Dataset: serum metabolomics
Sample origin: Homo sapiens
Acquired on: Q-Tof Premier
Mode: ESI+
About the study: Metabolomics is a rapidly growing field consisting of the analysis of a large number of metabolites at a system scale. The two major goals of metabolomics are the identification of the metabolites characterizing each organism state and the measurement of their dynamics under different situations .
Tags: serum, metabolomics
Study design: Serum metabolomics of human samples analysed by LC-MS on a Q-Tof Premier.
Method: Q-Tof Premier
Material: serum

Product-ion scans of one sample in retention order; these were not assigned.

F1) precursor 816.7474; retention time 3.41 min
strong (>30%): 811.075 795.391 782.901 676.363 676.028 523.765 462.273
medium (5-30%): 811.410 676.702 446.726

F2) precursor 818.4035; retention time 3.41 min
strong (>30%): 818.402 683.360
medium (5-30%): 812.408 794.401 793.887 683.694 677.368 677.035 523.769 446.728

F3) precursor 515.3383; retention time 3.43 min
strong (>30%): 279.155 177.111 147.100 133.087 89.059
medium (5-30%): 515.340 419.164 249.176 205.092 191.133

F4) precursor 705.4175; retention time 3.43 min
strong (>30%): 705.408 613.332 569.316 459.284 437.243 327.196 133.087 89.060
medium (5-30%): 371.232 219.125

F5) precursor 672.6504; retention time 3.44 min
strong (>30%): 235.109 129.106
medium (5-30%): 525.288 462.217 263.103 244.129 177.113 175.089 133.090 89.062

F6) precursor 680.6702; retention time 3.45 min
strong (>30%): 569.306 525.302 476.309 371.229 327.197 133.087 89.061
medium (5-30%): 221.140 177.110 131.066

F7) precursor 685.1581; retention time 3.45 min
strong (>30%): 569.328 430.092 429.083 356.072 342.019 341.023 267.002 246.998 133.086 89.059

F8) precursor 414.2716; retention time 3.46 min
strong (>30%): 414.272 373.236 299.153 103.038 59.052
medium (5-30%): 205.108 161.075 147.066 89.063 88.110

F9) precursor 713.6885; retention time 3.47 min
strong (>30%): 681.416 607.216 463.246 327.203 283.174 265.162 177.114 133.086 131.070 89.061

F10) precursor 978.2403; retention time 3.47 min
strong (>30%): 978.239 877.445 877.202 876.956 867.401 842.751 842.414 462.268 434.277
medium (5-30%): 519.294

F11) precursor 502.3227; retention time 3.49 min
strong (>30%): 502.322 485.293 103.040
medium (5-30%): 351.233 249.133 191.128 147.103 147.065 117.054 59.052

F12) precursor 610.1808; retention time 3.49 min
strong (>30%): 610.182 355.070 266.999
medium (5-30%): 489.055 415.044 400.983 281.053 221.083 147.067 73.049

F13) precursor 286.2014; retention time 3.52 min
strong (>30%): 286.203 85.031
medium (5-30%): 227.130 144.099 60.084
weak (<5%): 133.105 97.104 86.061 57.036 55.057

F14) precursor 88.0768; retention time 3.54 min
strong (>30%): 88.078 70.068 56.053 55.057
medium (5-30%): 72.044 56.966 54.036
weak (<5%): 73.052

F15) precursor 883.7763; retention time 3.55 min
strong (>30%): 883.776 749.064 748.733 632.814
medium (5-30%): 867.464 859.421 749.405 616.349 555.782 462.273

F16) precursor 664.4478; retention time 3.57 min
strong (>30%): 664.446
medium (5-30%): 647.420 177.111 147.102 133.086 89.062
weak (<5%): 337.221 293.195 191.128 103.074

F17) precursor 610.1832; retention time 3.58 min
strong (>30%): 610.187 355.071
medium (5-30%): 577.136 489.057 415.041 400.983 281.052 266.999 221.085 73.049

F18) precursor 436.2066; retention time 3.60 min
strong (>30%): 243.135 173.056
medium (5-30%): 436.202 361.179 290.147 187.115 162.024 116.018 102.056 97.028

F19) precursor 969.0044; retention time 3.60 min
strong (>30%): 969.006
medium (5-30%): 713.344 386.168 371.239 272.173
weak (<5%): 897.502 696.334 600.267 541.342 485.231

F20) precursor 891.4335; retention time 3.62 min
strong (>30%): 891.430
medium (5-30%): 235.107
weak (<5%): 885.422 852.948 676.352 462.220 350.133 341.181 263.099 261.091

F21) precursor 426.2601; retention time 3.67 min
strong (>30%): 373.215 355.174 265.101 161.076 159.087 141.074 141.040 129.075 107.045 91.062

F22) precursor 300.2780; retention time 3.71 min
strong (>30%): 235.173 209.152 140.143 58.068
medium (5-30%): 283.047 275.193 261.190 166.067 139.070 55.056

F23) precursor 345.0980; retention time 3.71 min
strong (>30%): 231.033 151.076
medium (5-30%): 327.096 309.091 273.174 229.122 123.079
weak (<5%): 299.095 203.104 95.087

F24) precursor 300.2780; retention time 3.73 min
strong (>30%): 235.165 209.150 140.143 58.068
medium (5-30%): 300.278 282.050 275.195 141.145 134.073 55.056

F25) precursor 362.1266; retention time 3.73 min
strong (>30%): 231.034 151.076
medium (5-30%): 345.099 327.090 283.059 265.141 247.132 229.121 123.080
weak (<5%): 299.090

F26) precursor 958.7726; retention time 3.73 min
strong (>30%): 441.230 292.103 274.092
medium (5-30%): 958.770 734.353 556.306 293.099 227.100 204.087 186.077

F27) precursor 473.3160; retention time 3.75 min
strong (>30%): 456.287 235.148 177.114 166.090 165.090 133.083 103.045 89.060
medium (5-30%): 341.183 147.108

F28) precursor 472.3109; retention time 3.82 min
strong (>30%): 261.151 165.089
medium (5-30%): 472.304 455.278 419.161 279.158 205.121 117.056 103.040 59.049

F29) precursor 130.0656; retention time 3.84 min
strong (>30%): 130.066 77.040
medium (5-30%): 128.051 103.056 88.116 51.026
weak (<5%): 102.049 84.086 78.049 50.019

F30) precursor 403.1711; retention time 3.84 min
strong (>30%): 227.139 157.061
medium (5-30%): 385.160 315.079 199.070 141.018 97.028
weak (<5%): 171.136 129.065 114.055
